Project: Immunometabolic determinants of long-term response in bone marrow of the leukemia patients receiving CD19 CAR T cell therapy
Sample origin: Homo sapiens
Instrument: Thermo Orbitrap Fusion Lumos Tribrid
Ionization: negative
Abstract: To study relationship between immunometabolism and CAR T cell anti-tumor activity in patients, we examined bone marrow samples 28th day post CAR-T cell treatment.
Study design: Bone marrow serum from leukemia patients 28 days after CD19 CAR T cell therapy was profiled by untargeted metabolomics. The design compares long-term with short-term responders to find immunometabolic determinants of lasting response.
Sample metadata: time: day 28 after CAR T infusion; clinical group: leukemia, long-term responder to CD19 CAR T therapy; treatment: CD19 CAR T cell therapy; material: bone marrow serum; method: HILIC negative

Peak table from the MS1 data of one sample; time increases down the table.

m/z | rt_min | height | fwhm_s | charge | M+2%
396.9818 | 11.63 | 6.6e4 | 124 | - | -
115.0400 | 11.65 | 2.2e5 | 203 | - | -
117.0557 | 11.67 | 1.1e5 | 248 | - | -
101.0244 | 11.68 | 2.7e5 | 34 | - | -
87.0087 | 11.68 | 2.4e5 | 252 | 1 | -
119.0349 | 11.68 | 2.0e5 | 7 | - | -
151.0708 | 11.68 | 1.1e5 | 315 | - | -
113.0243 | 11.68 | 7.0e4 | 177 | - | -
248.9604 | 11.73 | 1.1e5 | 60 | - | -
103.0402 | 11.75 | 3.6e5 | 2 | - | -
73.0294 | 11.89 | 7.4e5 | 36 | - | -
171.1027 | 11.94 | 3.0e5 | 387 | - | -
223.0200 | 11.97 | 1.2e5 | 98 | - | -
121.0295 | 12.01 | 2.7e5 | 41 | - | -
127.0012 | 12.04 | 9.3e4 | 169 | - | -
132.8678 | 12.07 | 1.1e5 | 71 | - | -
134.8652 | 12.07 | 7.7e4 | 48 | - | -
299.0298 | 12.10 | 1.0e5 | 85 | - | -
129.0557 | 12.11 | 2.9e5 | 35 | - | -
96.9696 | 12.11 | 2.7e5 | 36 | - | -
89.0268 | 12.13 | 2.2e5 | 12 | - | -
112.9886 | 12.14 | 2.0e5 | 10 | - | -
178.9727 | 12.20 | 1.1e5 | 73 | - | -
171.0275 | 12.23 | 1.5e5 | 82 | - | -
286.9507 | 12.25 | 1.0e5 | 60 | - | -
103.0400 | 12.25 | 3.1e5 | 165 | - | -
213.0016 | 12.25 | 6.8e4 | 94 | - | -
73.0296 | 12.36 | 7.8e5 | 3 | - | -
295.0048 | 12.43 | 9.9e4 | 80 | - | -
273.8911 | 12.43 | 8.8e4 | 61 | - | -
217.0266 | 12.43 | 6.9e4 | 104 | - | -
73.0297 | 12.48 | 7.6e5 | 2 | - | -
336.9643 | 12.75 | 6.6e4 | 121 | - | -
336.9100 | 12.81 | 1.2e5 | 122 | - | -
414.8874 | 13.09 | 6.6e4 | 70 | - | -
272.8832 | 13.21 | 1.4e5 | 83 | - | -
314.8735 | 13.25 | 1.2e5 | 109 | - | -
311.9017 | 13.29 | 8.5e4 | 101 | - | -
293.8911 | 13.33 | 1.8e5 | 110 | - | -
208.9346 | 13.35 | 8.3e5 | 115 | - | -
194.9059 | 13.35 | 7.4e5 | 93 | - | -
286.9120 | 13.35 | 4.2e5 | 89 | - | -
210.9315 | 13.35 | 3.3e5 | 115 | - | -
288.9090 | 13.35 | 1.7e5 | 84 | - | -
195.9058 | 13.35 | 1.2e5 | 86 | - | -
209.9341 | 13.35 | 9.4e4 | 100 | - | -
292.8915 | 13.44 | 8.8e5 | 109 | - | -
374.8947 | 13.44 | 2.5e5 | 112 | - | -
250.9816 | 13.50 | 1.0e5 | 120 | - | -
370.8689 | 13.53 | 1.3e5 | 89 | - | -
316.9272 | 13.56 | 1.5e5 | 99 | - | -
434.8616 | 13.56 | 1.3e5 | 88 | - | -
310.9022 | 13.60 | 4.1e5 | 109 | - | -
294.8883 | 13.73 | 1.2e5 | 99 | - | -
235.9536 | 13.79 | 8.0e4 | 119 | - | -
196.9943 | 13.85 | 6.7e5 | 133 | - | -
227.2017 | 13.89 | 1.9e5 | 217 | - | -
256.9610 | 13.90 | 1.2e6 | 112 | - | -
73.0297 | 13.90 | 7.9e5 | 2 | - | -
73.0297 | 14.24 | 8.2e5 | 2 | - | -
113.9942 | 14.26 | 8.1e4 | 11 | - | -
113.9942 | 14.40 | 1.2e5 | 9 | - | -
113.9941 | 14.44 | 1.3e5 | 3 | - | -
73.0294 | 14.49 | 9.0e5 | 42 | - | -
129.0557 | 14.70 | 3.0e5 | 166 | - | -
102.0097 | 14.72 | 1.1e5 | 22 | - | -
93.0094 | 14.72 | 7.6e4 | 25 | - | -
129.0193 | 14.73 | 1.3e5 | 153 | - | -
236.1054 | 14.83 | 6.5e5 | 104 | - | -
144.0455 | 14.84 | 5.4e5 | 52 | - | -
89.0264 | 14.86 | 1.4e5 | 46 | - | -
284.2676 | 14.86 | 7.6e5 | 142 | - | -
160.9115 | 14.86 | 8.0e4 | 61 | - | -
113.9889 | 14.92 | 2.0e5 | 284 | - | -
221.1547 | 14.94 | 5.9e5 | 108 | - | -
158.9391 | 14.94 | 9.8e5 | 46 | - | -
155.0018 | 14.94 | 8.7e5 | 132 | - | -
121.0295 | 14.94 | 6.4e5 | 89 | - | -
233.1547 | 14.94 | 1.8e5 | 164 | - | -
89.0268 | 14.94 | 1.1e5 | 23 | - | -
242.1762 | 14.97 | 4.9e5 | 97 | - | -
94.9806 | 14.97 | 3.3e5 | 145 | - | -
119.0169 | 14.98 | 1.1e6 | 116 | - | -
339.2000 | 14.98 | 9.2e5 | 109 | - | -
297.1530 | 14.98 | 8.4e5 | 104 | - | -
179.0381 | 14.98 | 4.0e5 | 114 | - | -
113.9942 | 14.98 | 2.5e5 | 32 | - | -
112.9892 | 14.98 | 2.1e5 | 57 | - | -
146.9659 | 14.98 | 1.7e5 | 47 | - | -
352.2131 | 14.98 | 1.2e5 | 80 | - | -
136.9912 | 14.98 | 8.0e4 | 104 | - | -
